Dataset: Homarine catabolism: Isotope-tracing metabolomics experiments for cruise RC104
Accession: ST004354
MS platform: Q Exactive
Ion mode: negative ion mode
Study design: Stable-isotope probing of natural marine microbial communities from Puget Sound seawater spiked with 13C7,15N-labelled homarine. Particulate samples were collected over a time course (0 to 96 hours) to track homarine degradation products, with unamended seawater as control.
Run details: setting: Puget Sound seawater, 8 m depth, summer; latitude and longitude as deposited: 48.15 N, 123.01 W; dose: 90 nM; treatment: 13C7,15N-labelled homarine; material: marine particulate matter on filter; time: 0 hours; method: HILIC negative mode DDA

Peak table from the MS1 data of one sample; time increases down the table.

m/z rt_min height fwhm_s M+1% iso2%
264.9103 21.13 2.0e4 18 - -
112.0027 21.13 1.5e4 12 - -
200.9530 21.13 1.4e4 29 - -
131.9967 21.13 1.3e4 20 - -
61.1153 21.16 2.0e4 17 - -
157.0106 21.16 1.7e4 13 - -
212.0254 21.16 1.4e4 21 - -
244.9248 21.18 1.9e4 24 - -
143.0352 21.18 1.5e4 29 - -
264.4118 21.18 1.5e4 15 - -
273.9248 21.18 1.4e4 23 - -
265.9096 21.18 1.1e4 25 - -
180.0405 21.18 1.1e4 38 - -
116.0190 21.20 1.9e4 83 - -
296.8976 21.20 1.4e4 11 - -
182.0561 21.20 1.4e4 6 - -
123.7212 21.20 1.3e4 23 - -
272.4010 21.20 1.2e4 12 - -
83.0318 21.22 1.6e4 13 - -
230.0679 21.22 1.3e4 13 - -
108.0320 21.22 1.3e4 25 - -
76.9967 21.24 1.5e4 9 - -
340.9161 21.24 1.5e4 32 - -
212.9273 21.24 1.3e4 16 - -
61.0167 21.26 8.6e4 8 - -
254.9126 21.26 1.8e4 25 - -
149.0539 21.28 2.0e4 46 - -
229.0840 21.28 1.9e4 12 - -
181.0722 21.28 1.4e4 17 - -
61.0045 21.28 1.3e4 24 - -
146.0461 21.28 1.3e4 20 - -
262.4135 21.28 1.2e4 8 - -
108.0384 21.31 3.4e4 34 - -
326.8748 21.31 2.1e4 8 - -
202.9396 21.31 1.6e4 10 - -
192.0771 21.31 1.6e4 50 - -
127.0137 21.31 1.4e4 49 - -
92.0128 21.31 1.4e4 46 - -
176.0649 21.31 1.3e4 11 - -
211.2785 21.33 2.9e4 22 - -
196.0621 21.33 2.2e4 13 - -
230.1042 21.33 2.1e4 60 - -
123.0381 21.33 2.0e4 18 - -
157.0099 21.33 1.3e4 20 - -
166.0612 21.38 7.4e4 12 - -
94.0033 21.38 6.6e4 8 - -
193.0723 21.38 4.2e4 25 - -
109.0030 21.38 2.5e4 25 - -
217.0724 21.38 2.1e4 81 - -
219.0882 21.38 2.0e4 25 - -
144.0192 21.38 2.0e4 8 - -
106.0478 21.38 2.0e4 17 - -
136.0140 21.38 1.9e4 57 - -
153.0295 21.38 1.9e4 26 - -
148.0617 21.38 1.8e4 13 - -
243.0995 21.38 1.7e4 27 - -
121.0031 21.38 1.6e4 24 - -
132.0385 21.38 1.6e4 19 - -
126.0184 21.38 1.4e4 7 - -
107.0602 21.38 1.4e4 8 - -
143.0450 21.38 1.4e4 19 - -
163.0695 21.38 1.3e4 14 - -
161.0459 21.40 7.1e4 34 - -
115.0289 21.40 2.3e4 17 - -
147.0553 21.40 2.1e4 25 - -
168.0768 21.40 2.0e4 30 - -
218.0678 21.40 2.0e4 29 - -
122.0234 21.40 1.9e4 25 - -
155.0353 21.40 1.8e4 33 - -
96.0190 21.40 1.7e4 28 - -
189.0410 21.40 1.6e4 24 - -
242.1043 21.40 1.6e4 22 - -
166.9513 21.40 1.3e4 10 - -
253.2169 21.42 4.5e4 8 - -
227.2010 21.42 3.1e4 13 - -
284.2674 21.42 2.6e4 10 - -
157.0107 21.42 1.5e4 17 - -
137.0709 21.42 1.5e4 95 - -
122.9664 21.42 1.2e4 25 - -
121.0588 21.44 1.6e4 32 - -
83.9928 21.44 1.6e4 19 - -
220.9439 21.44 1.4e4 13 - -
262.9116 21.46 1.5e4 19 - -
194.0562 21.48 1.4e4 29 - -
273.9248 21.48 1.3e4 12 - -
105.9346 21.48 1.2e4 5 - -
124.0585 21.50 1.3e4 26 - -
156.9073 21.52 2.5e4 61 - -
102.0183 21.52 1.6e4 34 - -
232.9642 21.52 1.3e4 20 - -
250.9218 21.55 1.9e4 18 - -
280.9053 21.57 2.1e4 27 - -
98.9477 21.57 2.0e4 84 - -
138.9132 21.57 1.8e4 119 - -
245.9134 21.57 1.7e4 9 - -
112.9980 21.57 1.3e4 18 - -
119.0350 21.59 1.9e4 51 - -
158.0543 21.59 1.7e4 12 - -
139.0613 21.59 1.6e4 77 - -
255.0997 21.59 1.5e4 46 - -
293.1757 21.59 1.4e4 12 - -
239.9491 21.59 1.3e4 10 - -
71.0125 21.59 1.2e4 39 - -
262.9013 21.61 2.3e4 43 - -
203.0569 21.61 2.1e4 29 - -
215.0672 21.61 1.3e4 10 - -
76.9967 21.61 1.2e4 21 - -
192.9627 21.64 1.5e4 11 - -
274.9216 21.65 1.6e4 16 - -
114.9851 21.65 1.4e4 9 - -
136.9782 21.65 1.4e4 11 - -
61.1150 21.67 8.9e4 14 - -
61.0169 21.67 8.3e4 13 - -
126.0184 21.67 2.0e4 18 - -
61.0096 21.67 1.4e4 16 - -
119.0476 21.67 1.3e4 21 - -
211.2780 21.69 4.0e4 10 - -
121.0282 21.71 3.0e4 24 - -
215.9930 21.71 2.0e4 32 - -
206.1623 21.71 1.8e4 9 - -
316.9011 21.74 1.7e4 10 - -
228.9332 21.74 1.3e4 13 - -
61.0166 21.76 6.7e4 7 - -
167.0565 21.76 2.2e4 18 - -
253.9022 21.76 1.9e4 36 - -
264.9105 21.76 1.4e4 12 - -
124.0391 21.76 1.3e4 10 - -
230.9541 21.76 1.2e4 18 - -
211.0731 21.78 1.7e4 10 - -
181.0722 21.78 1.2e4 15 - -
61.0019 21.81 2.0e4 25 - -
102.0183 21.81 1.2e4 10 - -
151.0696 21.83 1.7e4 27 - -
218.0679 21.83 1.5e4 19 - -
123.9008 21.83 1.4e4 17 - -
160.9483 21.83 1.4e4 14 - -
253.9239 21.83 1.2e4 11 - -
316.8938 21.83 1.2e4 12 - -
284.2675 21.83 1.2e4 12 - -
61.0170 21.85 7.7e4 5 - -
61.0360 21.85 4.9e4 23 - -
204.0883 21.85 2.3e4 47 - -
122.0235 21.85 1.7e4 12 - -
61.0056 21.85 1.4e4 16 - -
211.0617 21.85 1.2e4 16 - -
212.3616 21.85 1.2e4 27 - -
322.9183 21.85 1.1e4 9 - -
274.9090 21.87 2.0e4 41 - -
96.0316 21.87 1.7e4 26 - -
121.0031 21.87 1.4e4 11 - -
189.0409 21.87 1.3e4 7 - -
254.9124 21.89 1.9e4 27 - -
274.9445 21.89 1.3e4 22 - -
61.0196 21.89 1.3e4 6 - -
222.9141 21.91 1.4e4 11 - -
124.0585 21.93 1.3e4 21 - -
134.9846 21.93 1.2e4 8 - -
152.9825 21.98 3.8e4 19 - -
241.9228 22.00 2.8e4 50 - -
124.0140 22.00 1.7e4 21 - -
92.9742 22.00 1.5e4 14 - -
164.0648 22.02 2.6e4 18 - -
230.1041 22.02 2.1e4 32 - -
243.0995 22.02 1.8e4 64 - -
215.9930 22.02 1.6e4 11 - -
199.9375 22.02 1.5e4 9 - -
123.6992 22.02 1.4e4 62 - -
221.0674 22.02 1.4e4 10 - -
94.0033 22.04 5.9e4 11 - -
126.0297 22.04 4.6e4 5 - -
212.0174 22.04 3.7e4 50 - -
283.6359 22.04 3.5e4 527 - -
61.0365 22.04 2.4e4 22 - -
220.9440 22.04 1.8e4 11 - -
121.0588 22.04 1.8e4 28 - -
146.0461 22.04 1.7e4 33 - -
255.0995 22.04 1.5e4 9 - -
131.0432 22.04 1.3e4 12 - -
61.0256 22.06 2.9e4 39 - -
153.0659 22.06 2.1e4 23 - -
170.0462 22.06 1.8e4 25 - -
132.0384 22.06 1.7e4 27 - -
220.0833 22.06 1.7e4 24 - -
156.9385 22.06 1.5e4 25 - -
241.0838 22.06 1.5e4 18 - -
149.0709 22.06 1.3e4 19 - -
212.1228 22.08 1.9e4 20 - -
262.4133 22.08 1.7e4 12 - -
123.7223 22.08 1.3e4 41 - -
296.8969 22.08 1.2e4 10 - -
211.2787 22.10 4.8e4 19 - -
211.9116 22.10 4.7e4 13 - -
212.8743 22.10 4.6e4 31 - -
174.0775 22.10 3.1e4 33 - -
212.2367 22.10 2.9e4 23 - -
165.0406 22.10 2.2e4 16 - -
146.0964 22.10 2.2e4 48 - -
69.0162 22.10 2.1e4 19 - -
178.0725 22.10 2.1e4 12 - -
270.0654 22.10 1.8e4 32 - -
203.9282 22.10 1.6e4 22 - -
216.0764 22.10 1.5e4 21 - -
123.0664 22.10 1.4e4 41 - -
237.1238 22.10 1.3e4 9 - -
141.0003 22.12 7.5e4 110 - -
212.1310 22.12 4.2e4 18 - -
176.0569 22.12 1.8e4 26 - -
139.0137 22.12 1.7e4 22 - -
227.0573 22.12 1.6e4 13 - -
226.0728 22.12 1.4e4 19 - -
119.0431 22.12 1.2e4 10 - -
147.0188 22.12 1.2e4 7 - -
262.9118 22.15 1.7e4 20 - -
250.9221 22.15 1.6e4 23 - -
206.0679 22.15 1.2e4 11 - -
199.1696 22.17 1.9e4 26 - -
106.0478 22.17 1.7e4 38 - -
165.0184 22.17 1.3e4 9 - -
110.0428 22.19 6.7e4 37 - -
116.9583 22.19 2.1e4 55 - -
185.0460 22.19 2.1e4 22 - -
271.9002 22.19 1.9e4 12 - -
199.0730 22.19 1.9e4 13 - -
242.9215 22.19 1.6e4 19 - -
151.0695 22.19 1.6e4 38 - -
103.0288 22.19 1.6e4 19 - -
112.9980 22.19 1.6e4 27 - -
132.0296 22.19 1.2e4 18 - -
194.0563 22.22 1.9e4 26 - -
179.9412 22.22 1.5e4 16 - -
136.9389 22.22 1.3e4 19 - -
112.0027 22.24 1.9e4 11 - -
356.8937 22.28 2.0e4 46 - -
61.1149 22.30 9.3e4 10 - -
211.2790 22.30 4.4e4 14 - -
149.0822 22.32 1.4e4 14 - -
212.0176 22.34 3.5e4 25 - -
212.0256 22.34 1.6e4 45 - -
253.9022 22.36 2.6e4 19 - -
215.9930 22.36 2.4e4 21 - -
155.0353 22.36 2.2e4 16 - -
172.0700 22.36 1.9e4 32 - -
61.0019 22.36 1.7e4 58 - -
168.9600 22.36 1.5e4 13 - -
143.0702 22.36 1.2e4 25 - -
273.9248 22.38 1.4e4 15 - -
155.9993 22.43 2.1e4 29 - -
164.0568 22.43 2.1e4 47 - -
288.9577 22.43 1.7e4 40 - -
121.0588 22.43 1.7e4 24 - -
262.9115 22.45 2.1e4 14 - -
136.9782 22.45 1.2e4 30 - -
212.0938 22.47 8.0e4 13 - -
261.9130 22.47 2.5e4 14 - -
255.0997 22.47 1.7e4 46 - -
126.0548 22.47 1.2e4 11 - -
142.0611 22.51 1.3e4 14 - -
110.0364 22.51 1.1e4 26 - -
212.8742 22.53 4.6e4 3 - -
211.0731 22.53 1.4e4 45 - -
226.0727 22.55 1.5e4 21 - -
123.9008 22.55 1.4e4 13 - -
246.0994 22.55 1.3e4 17 - -
166.9512 22.55 1.2e4 11 - -
149.0709 22.55 1.2e4 16 - -
186.0664 22.55 1.2e4 9 - -
122.9664 22.55 1.2e4 12 - -
186.0776 22.57 8.0e4 155 - -
225.0888 22.57 2.5e4 61 - -
263.9115 22.57 2.0e4 11 - -
80.0241 22.57 1.4e4 19 - -
232.9237 22.59 2.1e4 30 - -
155.0353 22.59 1.7e4 13 - -
152.0819 22.59 1.5e4 41 - -
218.1042 22.59 1.4e4 19 - -
187.9300 22.59 1.2e4 9 - -
199.0730 22.59 1.2e4 9 - -
114.9850 22.62 1.9e4 45 - -
163.0696 22.62 1.4e4 14 - -
241.0838 22.64 1.9e4 11 - -
112.0139 22.64 1.9e4 36 - -
119.0431 22.64 1.8e4 21 - -
227.0573 22.64 1.8e4 18 - -
215.0820 22.64 1.7e4 29 - -
137.0709 22.64 1.7e4 63 - -
108.0320 22.64 1.3e4 24 - -
244.0834 22.64 1.2e4 9 - -
211.0619 22.66 1.9e4 25 - -
112.9979 22.66 1.4e4 13 - -
316.9011 22.66 1.4e4 30 - -
240.0888 22.66 1.3e4 14 - -
211.9118 22.68 4.0e4 6 - -
212.0180 22.68 3.1e4 16 - -
254.9126 22.70 1.7e4 23 - -
262.9013 22.70 1.6e4 34 - -
165.0185 22.70 1.4e4 17 - -
244.9249 22.70 1.3e4 21 - -
134.9847 22.70 1.2e4 19 - -
274.9217 22.73 1.5e4 11 - -
274.9445 22.73 1.4e4 54 - -
212.1235 22.73 1.2e4 32 - -
120.0317 22.73 1.1e4 21 - -
253.9023 22.76 1.6e4 10 - -
130.0498 22.76 1.4e4 18 - -
257.9471 22.78 2.5e4 37 - -
220.9440 22.78 1.7e4 14 - -
103.0288 22.80 1.4e4 32 - -
106.0478 22.83 2.2e4 21 - -
176.0650 22.83 1.4e4 26 - -
203.9283 22.85 1.6e4 24 - -
163.0695 22.85 1.4e4 8 - -
215.0930 22.87 1.9e4 17 - -
274.9090 22.87 1.9e4 54 - -
186.0412 22.87 1.7e4 17 - -
188.0820 22.87 1.3e4 17 - -
149.0709 22.87 1.3e4 13 - -
215.0676 22.87 1.2e4 13 - -
157.0107 22.90 2.0e4 21 - -
209.0674 22.90 2.0e4 35 - -
186.0665 22.90 1.8e4 25 - -
152.9825 22.92 4.8e4 69 - -
212.0179 22.92 3.1e4 16 - -
93.0174 22.92 1.8e4 17 - -
169.0610 22.94 1.9e4 11 - -
96.0271 22.94 1.9e4 31 - -
202.0616 22.94 1.2e4 11 - -
135.9815 22.96 3.1e4 67 - -
230.9543 22.96 1.7e4 13 - -
229.9151 22.96 1.7e4 17 - -
204.0520 22.96 1.2e4 15 - -
61.0360 22.98 5.4e4 15 - -
192.9759 22.98 1.7e4 8 - -
146.0965 22.98 1.6e4 17 - -
190.0807 22.98 1.5e4 15 - -
193.9723 23.01 2.2e4 41 - -
211.2789 23.03 4.0e4 27 - -
248.9650 23.03 2.5e4 41 - -
165.0296 23.03 1.9e4 17 - -
157.0105 23.03 1.6e4 5 - -
74.9967 23.03 1.2e4 13 - -
216.0523 23.05 1.8e4 18 - -
243.0995 23.05 1.8e4 10 - -
137.0709 23.05 1.8e4 17 - -
215.9931 23.05 1.7e4 23 - -
229.0728 23.05 1.6e4 9 - -
123.7175 23.07 1.3e4 10 - -
271.9005 23.09 2.2e4 21 - -
106.0475 23.09 2.1e4 12 - -
163.0696 23.09 2.0e4 11 - -
234.0991 23.09 1.8e4 25 - -
271.0948 23.09 1.3e4 13 - -
207.9525 23.11 3.8e4 58 - -
174.9402 23.11 3.5e4 54 - -
118.0078 23.11 3.0e4 59 - -
92.9742 23.11 2.4e4 29 - -
155.9993 23.11 2.0e4 22 - -
161.0346 23.13 2.0e4 15 - -
238.9481 23.13 1.7e4 10 - -
143.0702 23.13 1.4e4 32 - -
212.1233 23.13 1.4e4 8 - -
190.9179 23.15 3.7e4 26 - -
116.0191 23.15 2.7e4 64 - -
103.0288 23.15 2.2e4 20 - -
158.0543 23.15 1.7e4 10 - -
126.0549 23.15 1.6e4 14 - -
123.6725 23.15 1.3e4 14 - -
191.9748 23.17 6.5e4 415 - -
150.9584 23.17 6.1e4 80 - -
264.9428 23.17 2.5e4 13 - -
113.0231 23.17 1.4e4 19 - -
263.9115 23.19 2.8e4 37 - -
227.0572 23.19 2.0e4 31 - -
166.9512 23.19 1.7e4 14 - -
211.2790 23.21 4.2e4 11 - -
270.0655 23.21 2.4e4 47 - -
261.9129 23.21 1.8e4 8 - -
208.9492 23.24 4.7e4 65 - -
178.0725 23.24 2.6e4 29 - -
80.0129 23.24 1.3e4 13 - -
110.0710 23.26 1.6e4 8 - -
149.9616 23.28 6.0e4 78 - -
61.0258 23.30 2.4e4 19 - -
326.8749 23.30 1.7e4 7 - -
143.0815 23.30 1.6e4 12 - -
192.0883 23.30 1.4e4 14 - -
106.0477 23.32 3.4e4 11 - -
174.0412 23.32 3.0e4 16 - -
124.0585 23.32 2.8e4 22 - -
119.0476 23.32 2.3e4 39 - -
215.0930 23.32 1.8e4 11 - -
120.9711 23.34 6.6e4 30 - -
122.0541 23.34 2.0e4 16 - -
114.9850 23.36 1.8e4 6 - -
290.9223 23.36 1.7e4 10 - -
63.9994 23.38 3.4e4 57 - -
229.9152 23.38 2.4e4 11 - -
114.0548 23.38 2.4e4 12 - -
283.6310 23.38 2.2e4 518 - -
146.0965 23.38 1.4e4 7 - -
158.0543 23.40 1.7e4 6 - -
